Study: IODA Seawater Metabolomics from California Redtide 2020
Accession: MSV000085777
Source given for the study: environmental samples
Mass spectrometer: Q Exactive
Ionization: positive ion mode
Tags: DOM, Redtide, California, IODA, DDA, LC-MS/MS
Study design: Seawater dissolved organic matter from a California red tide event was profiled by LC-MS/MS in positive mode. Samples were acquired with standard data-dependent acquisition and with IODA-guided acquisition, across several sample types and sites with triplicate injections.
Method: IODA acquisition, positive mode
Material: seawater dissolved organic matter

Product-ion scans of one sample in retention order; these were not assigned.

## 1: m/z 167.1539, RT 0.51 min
m/z (Th)	Rel. Int.
84.9602	100
102.9706	25
120.9810	14
125.9864	3
143.9968	6
152.0580	5
167.1542	38

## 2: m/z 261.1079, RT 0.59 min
m/z (Th)	Rel. Int.
108.0442	1
126.0545	4
138.0543	1
140.0699	1
150.0542	1
152.0573	2
153.0651	8
154.0493	2
154.0728	3
166.0492	1
167.0807	7
168.0647	1
170.0439	1
197.0549	1
198.0625	2
200.0783	2
202.0938	24
213.0859	7
215.1016	2
225.0860	3
246.0836	14
261.1068	100

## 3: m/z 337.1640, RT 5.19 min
m/z (Th)	Rel. Int.
81.0705	16
86.0970	25
91.0549	14
93.0705	16
105.0702	17
107.0859	16
109.0651	19
109.1016	14
119.0858	17
131.0858	14
147.0805	14
161.0959	16
171.1166	13
203.1065	16
241.1224	14
255.1377	15
273.1490	14
283.1331	18
301.1439	25
319.1166	14
319.1548	31
337.1630	100

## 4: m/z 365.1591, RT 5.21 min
m/z (Th)	Rel. Int.
79.0548	15
81.0706	13
86.0970	34
91.0546	16
93.0705	18
95.0497	15
105.0703	16
107.0494	13
107.0858	16
109.0288	32
109.0651	21
119.0858	16
121.0651	19
145.1012	16
187.1120	13
231.1378	24
283.1333	14
301.1436	23
319.1549	15
329.1389	13
347.1494	28
365.1597	100

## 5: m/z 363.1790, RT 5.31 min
m/z (Th)	Rel. Int.
79.0548	7
81.0706	9
86.0969	8
87.0446	8
91.0548	7
95.0861	7
105.0702	8
107.0859	6
133.1013	6
145.1013	6
149.0601	7
149.0960	7
161.0960	9
173.0959	13
191.0699	7
229.1221	6
285.1491	8
299.1647	9
327.1592	14
345.1326	6
345.1707	15
363.1790	100

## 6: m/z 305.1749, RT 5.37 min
m/z (Th)	Rel. Int.
79.0548	64
81.0704	100
91.0547	52
93.0704	59
95.0497	52
95.0860	56
105.0703	76
107.0495	39
107.0859	45
109.0651	62
117.0701	40
119.0857	49
123.0807	41
131.0858	53
135.0805	37
137.0961	65
143.0855	44
157.1012	43
159.0806	47
175.1115	37
287.1303	38
287.1657	55

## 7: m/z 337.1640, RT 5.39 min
m/z (Th)	Rel. Int.
79.0546	8
81.0704	9
86.0969	18
91.0547	9
93.0704	8
95.0496	8
105.0702	10
107.0858	9
109.0650	9
119.0858	10
133.1011	7
135.0805	9
147.0805	8
161.0960	11
173.0962	8
203.1065	7
255.1380	8
273.1471	9
301.1434	12
319.1160	9
319.1546	18
337.1604	100

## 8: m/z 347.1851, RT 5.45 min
m/z (Th)	Rel. Int.
79.0549	32
81.0706	34
86.0971	44
91.0547	35
93.0704	39
101.0602	32
105.0702	48
107.0861	35
109.0652	39
109.1015	32
119.0857	34
137.0598	34
145.1013	39
149.0598	47
157.1012	67
163.1115	35
191.0703	38
203.1065	60
283.1693	43
311.1646	51
329.1758	53
347.1864	100

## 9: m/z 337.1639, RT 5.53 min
m/z (Th)	Rel. Int.
79.0549	14
81.0704	15
86.0970	23
91.0548	17
93.0704	18
95.0496	14
105.0704	16
107.0859	18
109.0652	21
119.0858	17
131.0858	15
133.1014	15
137.0597	15
145.1013	17
147.0806	14
157.1013	15
161.0963	14
175.1116	14
273.1483	17
301.1439	20
319.1544	32
337.1618	100

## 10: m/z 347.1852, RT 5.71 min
m/z (Th)	Rel. Int.
79.0549	26
81.0704	34
91.0548	24
93.0704	32
95.0861	26
105.0702	26
107.0859	36
109.0651	33
111.0807	33
119.0857	30
121.0649	29
135.0806	31
145.1012	30
149.0961	25
157.1009	29
163.0748	25
167.1065	41
231.1376	46
249.1479	38
311.1641	30
329.1760	43
347.1856	100

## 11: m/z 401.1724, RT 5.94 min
m/z (Th)	Rel. Int.
81.0705	55
86.0970	50
91.0548	47
93.0705	60
101.0602	69
107.0860	56
119.0858	59
133.1011	53
145.1014	60
149.0598	90
157.1010	78
181.1221	47
197.0808	59
203.1063	63
217.0779	48
263.0831	97
269.1536	84
283.1691	53
311.1640	86
365.1515	100
378.1085	53
383.1549	48

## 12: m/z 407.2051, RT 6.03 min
m/z (Th)	Rel. Int.
79.0549	19
81.0705	15
86.0970	18
89.0425	12
91.0548	18
93.0704	19
95.0497	16
95.0860	12
105.0703	24
107.0494	11
107.0859	12
109.0652	14
117.0701	13
119.0858	15
121.0649	11
131.0857	12
133.0650	13
135.0807	11
143.0855	14
145.1015	15
157.1010	14
407.2087	100

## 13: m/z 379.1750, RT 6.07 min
m/z (Th)	Rel. Int.
79.0550	15
81.0705	18
86.0970	22
91.0547	22
93.0704	21
95.0496	16
101.0602	15
105.0703	19
109.0653	20
121.0652	22
131.0856	14
135.0809	15
145.1014	20
147.0806	16
173.0957	15
179.0339	30
259.0963	19
315.1593	21
333.1691	25
343.1533	23
361.1630	24
379.1744	100

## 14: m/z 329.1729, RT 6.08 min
m/z (Th)	Rel. Int.
79.0548	6
81.0705	9
91.0548	6
93.0704	10
95.0859	6
105.0703	7
107.0859	9
109.0648	7
109.1015	6
119.0856	7
121.0650	6
121.1013	6
131.0856	8
133.1011	6
135.0806	6
145.1010	8
157.1013	6
265.1610	6
269.1544	11
283.1696	5
311.1646	14
329.1730	100

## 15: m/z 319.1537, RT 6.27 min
m/z (Th)	Rel. Int.
81.0706	18
86.0970	24
91.0549	14
93.0704	19
95.0496	16
95.0861	16
105.0702	23
107.0859	16
109.0650	16
119.0857	20
131.0855	19
133.1011	13
146.1173	24
157.1010	15
161.0962	15
171.1170	14
173.0961	13
199.0890	17
255.1378	13
277.1443	15
301.1453	20
319.1528	100

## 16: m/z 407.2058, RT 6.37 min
m/z (Th)	Rel. Int.
79.0549	11
81.0705	11
86.0971	11
91.0548	14
93.0705	13
95.0496	11
101.0601	16
105.0703	16
107.0496	11
107.0858	11
109.0653	14
119.0856	10
121.0654	8
131.0858	11
133.1017	11
143.0854	10
145.1011	11
147.0804	9
285.1226	12
371.1876	11
389.1999	12
407.2077	100

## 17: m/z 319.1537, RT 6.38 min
m/z (Th)	Rel. Int.
81.0705	18
91.0548	14
93.0706	17
95.0496	14
95.0862	15
105.0702	19
107.0858	15
109.0650	17
119.0859	19
121.0649	14
131.0855	14
145.1011	16
147.0805	17
157.1015	14
161.0963	15
241.1228	14
255.1380	15
259.1322	15
273.1486	14
277.1430	24
301.1440	30
319.1522	100

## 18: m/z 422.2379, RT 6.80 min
m/z (Th)	Rel. Int.
81.0706	68
83.0496	100
86.0970	63
87.0446	87
91.0546	57
93.0704	86
95.0495	78
95.0858	85
97.0652	57
101.0603	59
105.0702	75
107.0861	79
109.0652	98
119.0858	73
131.0857	81
133.1011	63
135.0806	70
145.1014	60
147.0806	64
155.0705	61
369.1683	85
387.1832	75

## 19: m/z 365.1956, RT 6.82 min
m/z (Th)	Rel. Int.
81.0705	30
91.0548	25
93.0704	25
95.0497	21
95.0860	23
105.0704	27
107.0860	29
109.0652	26
119.0857	22
121.0652	24
121.1013	22
133.1015	21
135.0805	22
145.1011	25
149.0597	21
161.0960	22
163.1115	22
171.1169	23
311.1647	25
329.1737	47
347.1854	48
365.1940	100

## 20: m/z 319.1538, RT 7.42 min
m/z (Th)	Rel. Int.
81.0705	27
93.0704	23
95.0496	23
95.0860	23
105.0702	34
107.0859	29
109.0652	21
119.0856	27
121.0649	32
129.0699	22
131.0858	20
133.1013	21
135.0806	27
143.0854	22
145.1011	21
149.0964	25
157.1011	30
163.0755	23
171.1167	24
301.1434	33
301.1801	33
319.1524	100

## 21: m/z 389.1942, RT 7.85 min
m/z (Th)	Rel. Int.
79.0549	15
81.0704	17
91.0547	15
93.0704	11
95.0496	12
95.0859	12
105.0703	13
107.0494	13
107.0858	9
109.0653	14
117.0699	10
119.0856	17
121.0648	11
131.0857	10
133.1012	12
135.0805	11
145.1010	11
147.0804	14
149.0962	10
243.1526	10
371.1842	15
389.1929	100

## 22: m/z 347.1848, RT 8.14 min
m/z (Th)	Rel. Int.
79.0549	25
81.0706	32
91.0547	32
93.0704	27
95.0495	21
95.0860	23
105.0703	35
107.0857	25
109.0652	27
119.0857	30
121.0649	22
121.1013	21
131.0856	26
133.1013	28
135.0805	27
145.1013	21
157.1010	26
165.1273	23
284.1649	25
311.1640	25
329.1746	40
347.1834	100

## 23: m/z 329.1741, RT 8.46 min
m/z (Th)	Rel. Int.
79.0550	14
81.0705	18
84.0814	14
91.0546	14
93.0704	20
95.0495	12
95.0861	18
105.0704	18
109.0650	19
109.1016	14
119.0856	17
121.0649	17
121.1013	13
131.0857	15
133.1012	15
143.0858	12
145.1010	17
157.1013	17
191.0702	13
269.1538	12
311.1645	27
329.1732	100

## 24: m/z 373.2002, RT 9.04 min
m/z (Th)	Rel. Int.
79.0549	17
81.0705	20
91.0547	16
93.0704	20
95.0496	14
95.0860	16
105.0702	20
107.0495	18
107.0860	16
109.0651	22
115.0869	24
117.0703	15
119.0858	16
121.0650	14
131.0857	17
133.1012	13
135.0806	20
145.1011	14
147.0804	15
355.1928	13
355.2615	21
373.1989	100

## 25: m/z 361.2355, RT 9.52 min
m/z (Th)	Rel. Int.
79.0549	8
81.0705	11
91.0548	11
93.0704	11
95.0860	9
105.0701	10
107.0860	8
109.0652	7
117.0701	7
119.0857	10
121.1015	7
129.0700	7
131.0856	9
133.1012	8
143.0858	6
145.1012	9
157.1014	6
159.1170	6
171.1169	6
325.2167	8
343.2261	10
361.2355	100

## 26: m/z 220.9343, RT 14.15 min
m/z (Th)	Rel. Int.
90.9772	100
161.0962	10
161.1080	4
165.0546	5
175.1118	4
179.1066	4
203.1056	4
